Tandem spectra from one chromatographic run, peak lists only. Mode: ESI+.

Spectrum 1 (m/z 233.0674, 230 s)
strong (>30%): 105.0350 177.0023 179.0023 209.0652 209.9490 215.0193
medium (5-30%): 150.9873 160.9927 197.0006 199.9193 226.9393 228.0228 228.9599

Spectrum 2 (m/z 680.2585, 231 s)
strong (>30%): 337.1023 365.1360
medium (5-30%): 338.1092 366.1382
weak (<5%): 97.9721 193.0040 257.0753 302.2369 367.1454 378.9268 484.0434 494.9049 505.5238 621.6326

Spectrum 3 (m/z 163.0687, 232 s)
strong (>30%): 105.0348 117.0642
medium (5-30%): 152.9907

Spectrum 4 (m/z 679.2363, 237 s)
strong (>30%): 337.1042 365.1369 366.1379
medium (5-30%): 338.1119
weak (<5%): 153.0995 209.0541 243.0968 285.0737 332.2749 367.1305 368.1507 380.1059 484.5358 524.1455

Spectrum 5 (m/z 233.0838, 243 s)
strong (>30%): 105.0341 197.0105 209.0623 215.0204
medium (5-30%): 109.0663 119.0793 151.1467 160.9880 168.8953 171.0514 188.0062 191.0258 211.9926

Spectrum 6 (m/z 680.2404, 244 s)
strong (>30%): 337.1065 365.1377
medium (5-30%): 338.1104 366.1417 367.1410
weak (<5%): 325.3258 331.3940 337.0659 339.1126 365.0702 365.2127 465.0321 589.0846 593.0206

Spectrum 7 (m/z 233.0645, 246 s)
strong (>30%): 105.0351 106.0381 149.0132 172.0612 176.0197 179.0020 186.0223 189.9975 192.9842 197.0125 209.0601 215.0226
medium (5-30%): 216.0266

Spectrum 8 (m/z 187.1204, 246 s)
strong (>30%): 187.1229
medium (5-30%): 109.0671 118.9837 127.0796 162.9651 163.9680 176.0260
weak (<5%): 163.1121 175.0484

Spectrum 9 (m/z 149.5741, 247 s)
strong (>30%): 105.0337
medium (5-30%): 77.0415 106.0384 132.0046

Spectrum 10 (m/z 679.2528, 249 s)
strong (>30%): 337.1031 365.1354
medium (5-30%): 338.1133 366.1401
weak (<5%): 243.0036 313.0936 321.9638 367.1443 410.0701 496.9150 531.7540 537.9938 541.5458 551.9132

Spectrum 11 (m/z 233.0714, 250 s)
strong (>30%): 105.0328 149.0141 160.9884 179.0019 183.9838 197.0115 210.8992 213.0598 215.0228
medium (5-30%): 190.9627 214.9134 216.0221

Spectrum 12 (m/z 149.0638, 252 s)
strong (>30%): 105.0337
medium (5-30%): 106.0401 135.0299

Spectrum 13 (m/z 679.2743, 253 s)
strong (>30%): 337.1057 365.1354
medium (5-30%): 338.1075 366.1414 367.1425
weak (<5%): 132.1628 276.7496 337.3981 365.0619 415.0034 416.1853 452.9725 478.8124 498.7097

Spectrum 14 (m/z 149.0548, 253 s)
strong (>30%): 105.0337
medium (5-30%): 88.0129 125.0179 131.0358
weak (<5%): 105.0064 116.9677

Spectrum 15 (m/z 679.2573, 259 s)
strong (>30%): 337.1058 365.1355 366.1410
medium (5-30%): 338.1093
weak (<5%): 218.0074 314.9203 315.1593 319.9946 336.9917 337.0251 367.1442 402.4837 405.0202 469.0690

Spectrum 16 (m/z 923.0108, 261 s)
strong (>30%): 789.9911 923.0059
medium (5-30%): 247.9315 319.9391 321.9290 339.9427 433.9474 453.9431 523.9540 565.9782 566.9478 677.9689 684.5228 790.9924

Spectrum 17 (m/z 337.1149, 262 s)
strong (>30%): 226.1551

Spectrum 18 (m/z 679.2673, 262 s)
strong (>30%): 337.1068 365.1364
medium (5-30%): 338.1086 366.1380
weak (<5%): 105.0329 109.1001 143.0697 339.1019 402.2044 406.1844 552.1683 580.9969 625.1541 637.0994

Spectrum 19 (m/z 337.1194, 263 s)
strong (>30%): 105.0330 226.1523

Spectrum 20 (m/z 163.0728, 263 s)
strong (>30%): 105.0344 163.0744
medium (5-30%): 77.0385 106.0349 121.0074 131.0521 135.9628 158.0024

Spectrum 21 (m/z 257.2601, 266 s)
strong (>30%): 240.2295 257.2611
medium (5-30%): 141.9816 149.0110 187.1686 195.0499 229.0472 229.9623 240.2640 240.9048 241.2370 245.0024 250.9506 251.0550

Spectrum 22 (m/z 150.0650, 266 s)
strong (>30%): 105.0339 150.0634
medium (5-30%): 106.0331 123.9691 128.9788 129.9806 131.9276 132.0024

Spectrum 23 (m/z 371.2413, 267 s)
strong (>30%): 371.2411
medium (5-30%): 149.0578 197.0148 215.0170 246.9047 249.0750 264.0855 274.9086 284.9353 328.8359 330.2092 331.1487 335.0856 369.2144

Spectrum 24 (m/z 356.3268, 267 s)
strong (>30%): 356.3254
medium (5-30%): 105.0346 126.9704 178.9989 233.0374 237.0719 240.2331 242.2352 255.9644 256.8950 285.0626 314.8747 346.9959 348.7981

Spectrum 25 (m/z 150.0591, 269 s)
strong (>30%): 95.0479 105.0343 106.0376
medium (5-30%): 77.0354 106.9679 122.0137 126.9561 128.0161 129.0232

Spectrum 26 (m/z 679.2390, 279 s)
strong (>30%): 337.1037 365.1360
medium (5-30%): 338.1039 366.1376 367.1436
weak (<5%): 105.0357 153.0120 163.0038 243.0980 244.1030 252.9956 339.1094 451.0336 548.9521

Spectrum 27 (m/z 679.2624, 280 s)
strong (>30%): 337.1037 365.1353
medium (5-30%): 338.1098 366.1398 367.1429
weak (<5%): 179.0071 195.0328 301.1896 308.9257 309.0895 337.0351 365.0723 422.0116 508.4982

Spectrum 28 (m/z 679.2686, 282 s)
strong (>30%): 337.1053 365.1375
medium (5-30%): 338.1120 366.1393
weak (<5%): 115.9662 180.9981 252.9270 286.1845 344.8231 365.0441 365.0840 365.2392 367.1398 555.9458

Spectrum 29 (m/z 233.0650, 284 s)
strong (>30%): 105.0328
medium (5-30%): 163.0734 171.9913 179.0034 180.0036 197.0155 198.0095 198.0965 206.9545 209.0642 211.9432 215.0176 219.0744 230.0655

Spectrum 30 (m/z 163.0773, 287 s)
strong (>30%): 105.0328 163.0755
medium (5-30%): 118.9980 131.0083 135.9701 154.9921

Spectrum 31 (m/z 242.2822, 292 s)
strong (>30%): 242.2831
medium (5-30%): 125.0969 154.9369 196.9618 199.0207 233.0321
weak (<5%): 112.9705 148.0337 238.0168

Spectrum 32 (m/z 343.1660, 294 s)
strong (>30%): 163.0756
medium (5-30%): 105.0330 164.0747
weak (<5%): 118.0611 121.1050 147.0474 153.0898 155.0037 162.1659 183.0137 207.9671 208.9764 233.9719 284.1793

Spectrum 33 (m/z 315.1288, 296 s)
strong (>30%): 149.0595
medium (5-30%): 105.0321 150.0627
weak (<5%): 77.0395 106.0355 128.9242 202.1146 231.0764 280.9414 313.2184

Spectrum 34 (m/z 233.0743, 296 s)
strong (>30%): 233.0760
medium (5-30%): 105.0330 188.9247 211.9483 215.0203 218.0709
weak (<5%): 93.0687 100.9892 146.0009 179.0003 194.9757 216.0184

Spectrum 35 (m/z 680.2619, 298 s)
strong (>30%): 337.1035 365.1364 366.1393
medium (5-30%): 338.1089
weak (<5%): 136.9330 215.0292 232.1136 272.8947 337.0505 338.7284 429.0977 492.9240 608.0021 638.9992

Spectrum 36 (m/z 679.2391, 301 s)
strong (>30%): 337.1047 365.1369
medium (5-30%): 338.1057 366.1395
weak (<5%): 149.0563 318.8524 365.1834 366.0782 367.1395 380.9732 521.5256 543.0314 571.0792 658.9775

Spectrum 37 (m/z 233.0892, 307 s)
strong (>30%): 105.0370 168.1909 179.0002 197.0102 209.0664 215.0240
medium (5-30%): 78.0416 134.0031 145.0657 163.0691 200.9690 209.0989

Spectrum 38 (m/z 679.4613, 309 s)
strong (>30%): 337.1060 365.1355
medium (5-30%): 338.1059 339.1175 365.0771 366.1354 679.4627
weak (<5%): 338.0570 368.1457 382.8499 425.7900 437.0230 630.0374 657.5462

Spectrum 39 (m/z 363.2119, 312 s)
strong (>30%): 363.2145
medium (5-30%): 160.9910 163.0754 164.0808 197.0128 201.0016 213.0034 284.8872 301.1039 307.0851 311.0120 311.8988 318.8761 335.9638

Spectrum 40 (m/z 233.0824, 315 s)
strong (>30%): 233.0799
medium (5-30%): 105.0333 168.9538 179.0074 197.0134 209.0671 215.0190
weak (<5%): 77.0437 151.9395 211.9397 214.1535

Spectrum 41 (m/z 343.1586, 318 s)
strong (>30%): 163.0754
medium (5-30%): 105.0327 164.0789
weak (<5%): 85.1012 125.0937 151.0974 163.0395 221.1136 223.0898 249.3085 269.9044 286.9831 302.8998 314.9266

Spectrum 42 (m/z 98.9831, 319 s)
strong (>30%): 98.9840
medium (5-30%): 80.9119 97.0106

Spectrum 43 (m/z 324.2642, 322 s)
strong (>30%): 125.0693 240.2323 324.2648
medium (5-30%): 126.0643 142.0953 197.0597 215.0207 217.9258 241.2311 293.9030 303.0324 307.2139 311.2725 316.9839

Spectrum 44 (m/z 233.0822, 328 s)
strong (>30%): 105.0320 153.0962 197.0095 209.0640 209.0802 210.8575 215.0243

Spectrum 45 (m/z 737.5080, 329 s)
strong (>30%): 737.5043
medium (5-30%): 224.9927 233.0968 329.0607 370.8766 489.2208 501.9615 518.7578 532.7680 536.7966 552.0433 575.1074 663.5370 697.0157

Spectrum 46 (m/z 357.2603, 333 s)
strong (>30%): 355.2871 357.2610
medium (5-30%): 95.0806 163.0767 301.1349 311.1289 339.3606 355.2075
weak (<5%): 105.0421 203.0041 242.9055 297.0474 303.1565 355.2370

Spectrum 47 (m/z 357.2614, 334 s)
strong (>30%): 357.2598
medium (5-30%): 163.0730 349.8799 355.2741
weak (<5%): 87.0798 133.9632 137.0963 153.0949 237.1193 272.0135 272.8872 332.0520 341.2676 355.0341

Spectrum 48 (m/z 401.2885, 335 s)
strong (>30%): 401.2873
medium (5-30%): 142.9467 148.9729 163.0823 215.0206 267.0437 284.9407 315.0380 342.2090 345.1722 369.9441 399.0719 399.2416 399.3094

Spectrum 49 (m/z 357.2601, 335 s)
strong (>30%): 355.2871 357.2606
medium (5-30%): 119.0692 127.1427 266.8716 330.8751 340.2943 348.0247 355.2579
weak (<5%): 76.0452 150.0670 227.1301 259.1139 351.0407

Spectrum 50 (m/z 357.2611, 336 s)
strong (>30%): 357.2623
medium (5-30%): 102.0216 127.0365 163.0783 184.9863 355.2755
weak (<5%): 107.0855 168.9916 250.8973

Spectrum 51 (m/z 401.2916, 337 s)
strong (>30%): 111.0835 149.0607 267.0535 283.2565 308.8804 317.1857 337.0968 351.0545 359.0137 368.9587 398.4465 398.9701 399.0652 399.2852

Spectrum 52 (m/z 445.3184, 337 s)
strong (>30%): 124.0928 149.0614 178.9963 209.0311 262.8987 347.0179 348.0905 369.2150 386.7985 389.0507 406.8962 412.9199 429.3097 435.0188

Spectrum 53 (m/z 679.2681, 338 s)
strong (>30%): 337.1051 365.1353 366.1389
medium (5-30%): 337.0376 338.1076
weak (<5%): 277.9536 340.1881 365.0564 445.9086 456.4876 467.0266 509.9484 621.5887 677.4430

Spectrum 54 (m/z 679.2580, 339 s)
strong (>30%): 337.1021 365.1363
medium (5-30%): 338.1116 366.1429
weak (<5%): 243.0942 253.0220 349.9727 482.0703 486.0898 501.9423 513.9380 532.9738 600.8727 634.0382

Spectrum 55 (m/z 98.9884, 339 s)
strong (>30%): 87.0011 88.0057

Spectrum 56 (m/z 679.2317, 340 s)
strong (>30%): 337.1052 365.1354
medium (5-30%): 338.1055 366.1385 367.1418
weak (<5%): 121.0996 164.1377 311.0718 337.0520 365.0593 473.0796 481.2013 604.9077 632.0230

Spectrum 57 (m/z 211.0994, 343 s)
strong (>30%): 105.0325 149.0606
medium (5-30%): 100.9900 118.9214 143.9970 150.0602 152.0687 154.9042 170.9108

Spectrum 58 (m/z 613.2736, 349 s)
strong (>30%): 337.1046
medium (5-30%): 102.9728 117.0933 203.1331 264.1012 289.0026 337.0500 337.2175 338.1071 459.0265 526.5548 573.7018 596.9389 600.5222

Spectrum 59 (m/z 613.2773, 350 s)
strong (>30%): 337.1052
medium (5-30%): 95.0850 109.1079 162.9387 167.1070 204.1126 212.8858 337.0651 338.1078 386.0449 422.9098 487.5148 549.0383 572.0205

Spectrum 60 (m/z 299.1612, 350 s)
strong (>30%): 299.1605
medium (5-30%): 95.0897 123.0419 155.0858 178.9869 202.9131 210.8994 213.2003 282.2623 289.9991
weak (<5%): 169.8834

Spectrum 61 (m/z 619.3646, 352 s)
strong (>30%): 619.3692
medium (5-30%): 81.0711 88.0456 149.0106 168.0721 195.1007 211.0476 260.8646 337.1046 397.9580 433.2026 437.9026 474.8324 581.4323

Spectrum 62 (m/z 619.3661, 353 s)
strong (>30%): 619.3674
medium (5-30%): 149.0589 154.9278 167.8116 238.0303 243.2917 407.0706 442.7425 444.4077 476.8486 477.2813 502.8718 573.3822 596.8259

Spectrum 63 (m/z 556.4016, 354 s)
strong (>30%): 242.2846
medium (5-30%): 123.1147 136.9366 243.2835 312.8805 330.9666 337.1047 338.1056 348.1217 353.9209 451.0259
weak (<5%): 142.9487 177.0370 450.7595

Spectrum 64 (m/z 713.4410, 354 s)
strong (>30%): 713.4507
medium (5-30%): 149.0566 176.9851 217.1916 301.1580 337.1172 365.0321 375.0696 385.1950 443.2129 510.4765 571.0717 615.1362 711.0373

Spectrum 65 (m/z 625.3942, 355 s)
strong (>30%): 625.3920
medium (5-30%): 146.0934 337.0924 391.2011 396.0479 622.0225
weak (<5%): 95.0854 208.8612 218.8783 245.9384 337.0280 338.1102 400.9821 472.2956

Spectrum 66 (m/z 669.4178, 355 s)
strong (>30%): 337.1103 669.4173
medium (5-30%): 149.0553 171.0610 195.0989 196.9814 287.1498 302.9334 325.1521 395.9723 550.8849 566.7195 615.9000 651.1699

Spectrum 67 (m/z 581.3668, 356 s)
strong (>30%): 242.2815 581.3659
medium (5-30%): 435.2256 491.5811
weak (<5%): 142.9472 243.2863 338.1197 365.1387 366.0477 466.8044 514.2731 538.1085 562.3722 564.1764

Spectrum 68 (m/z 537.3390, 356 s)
strong (>30%): 537.3402
medium (5-30%): 87.0472 133.0948 158.1293 249.8989 271.1561 309.0391 334.0995 337.1010 367.8441 372.9433 376.0038 413.0917 478.9608

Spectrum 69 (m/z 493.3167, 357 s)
strong (>30%): 493.3152
medium (5-30%): 131.0484 133.0647 142.9231 198.9574 213.9753 242.2885 307.9861 330.4064 339.1053 387.1600 429.0302 452.7447 469.0125

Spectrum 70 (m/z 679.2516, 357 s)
strong (>30%): 337.1042 365.1368
medium (5-30%): 338.1053 366.1415
weak (<5%): 85.1040 298.9457 336.9635 337.0420 338.0730 367.1497 376.8531 404.8225 495.9211 616.2057

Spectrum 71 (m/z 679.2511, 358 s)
strong (>30%): 337.1049 365.1368
medium (5-30%): 338.1102 366.1360 367.1436
weak (<5%): 160.9876 231.8255 244.0950 246.0424 299.0534 329.0192 374.3666 501.0825 520.3069

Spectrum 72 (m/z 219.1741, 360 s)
strong (>30%): 105.0340 219.1717
medium (5-30%): 95.0493 136.9323 154.9409 172.9470 177.9516 190.9669 195.0489 196.0536 197.0016 202.1151 204.0426 215.0256

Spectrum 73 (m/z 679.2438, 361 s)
strong (>30%): 337.1055 365.1358
medium (5-30%): 338.1070 366.1384
weak (<5%): 134.9958 267.0089 366.1032 406.8464 408.0120 420.8613 459.0594 526.5375 537.8113 541.0789

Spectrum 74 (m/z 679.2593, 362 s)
strong (>30%): 337.1052 365.1366
medium (5-30%): 366.1383
weak (<5%): 164.9299 232.0434 233.0837 279.2486 330.8951 338.0689 338.1051 367.1436 382.8446 417.1033 451.0423

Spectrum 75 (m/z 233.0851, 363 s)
strong (>30%): 106.0363 160.9920 161.9881 167.9493 174.1322 197.0129 198.0116 207.0339 209.1141 210.0702 215.0223 225.0314

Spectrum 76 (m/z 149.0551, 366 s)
strong (>30%): 105.0365
medium (5-30%): 106.0326 135.0716

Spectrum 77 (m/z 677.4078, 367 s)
strong (>30%): 337.1053 365.1362 677.4056
medium (5-30%): 338.1133 366.1393 632.4308
weak (<5%): 263.0465 286.1610 295.2585 337.3482 356.1656 361.1819 365.0274 515.3109

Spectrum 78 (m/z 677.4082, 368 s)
strong (>30%): 337.1029 365.1367 677.4089
medium (5-30%): 338.1077 366.1427
weak (<5%): 144.0759 163.0753 233.0795 339.1023 367.1451 420.8197 457.3256 573.3732 631.3957

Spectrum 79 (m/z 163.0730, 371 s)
strong (>30%): 105.0318 163.0756
medium (5-30%): 84.9591 110.0151 116.0009

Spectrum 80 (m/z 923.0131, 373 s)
strong (>30%): 789.9905 923.0107
medium (5-30%): 227.9209 247.9329 250.9130 291.9280 321.9337 339.9380 433.9377 565.9620 566.9594 657.9734 677.9726 790.9875

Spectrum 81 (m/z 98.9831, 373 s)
strong (>30%): 98.9836
medium (5-30%): 87.0043

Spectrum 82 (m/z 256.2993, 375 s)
strong (>30%): 256.3025
medium (5-30%): 125.0251 136.9314 143.0555 228.9145 231.9958 232.9859 241.9541

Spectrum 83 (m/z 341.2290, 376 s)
strong (>30%): 163.0761 339.1109
medium (5-30%): 105.0325 153.9812 157.9704 163.0148 170.9179 194.9541 266.8858 300.9033 318.8963 336.1899 338.1193 339.1774

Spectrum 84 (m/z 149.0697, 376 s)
strong (>30%): 105.0326

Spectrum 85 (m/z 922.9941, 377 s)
strong (>30%): 677.9711 789.9886
medium (5-30%): 229.9226 247.9357 268.9276 321.9248 431.9470 433.9460 453.9435 543.9568 565.9512 678.9839 790.9939 808.0137

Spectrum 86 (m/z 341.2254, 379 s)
strong (>30%): 163.0741 339.1135
medium (5-30%): 105.0341 111.1154 123.1140 144.9550 211.0900 239.0149 298.8628 316.1552 321.9998 338.1108 341.2232
weak (<5%): 186.0449

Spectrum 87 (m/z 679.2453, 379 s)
strong (>30%): 337.1041 365.1379
medium (5-30%): 338.1189 365.0604 366.1364 367.1404 677.4093 677.4538
weak (<5%): 133.0864 236.1550 266.8285 321.7312 339.1082 435.0758

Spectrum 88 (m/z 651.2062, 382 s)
strong (>30%): 337.1049
medium (5-30%): 338.1085 649.4451
weak (<5%): 142.9492 149.0588 203.1283 292.0314 337.0242 339.1125 339.2167 340.7456 486.4702 503.3034 551.0328

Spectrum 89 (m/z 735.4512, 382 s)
strong (>30%): 87.0475 337.1012 357.9812 365.1187 390.8277 399.0977 443.2104 531.4631 566.5271 649.0970 665.3096 689.4432 732.5489 733.5197

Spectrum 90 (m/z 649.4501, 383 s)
strong (>30%): 337.1040
medium (5-30%): 338.1087 649.4538
weak (<5%): 330.0747 337.0201 337.2307 339.1118 451.0325

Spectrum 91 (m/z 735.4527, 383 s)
strong (>30%): 735.4541
medium (5-30%): 160.9445 239.9250 256.9297 318.8632 335.1987 337.1039 412.8200 670.5721 677.1600 689.4421 692.4579 732.5916 732.9914

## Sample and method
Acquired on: maXis
Sample: run type: blank
Study: Danone fermentation study
Accession: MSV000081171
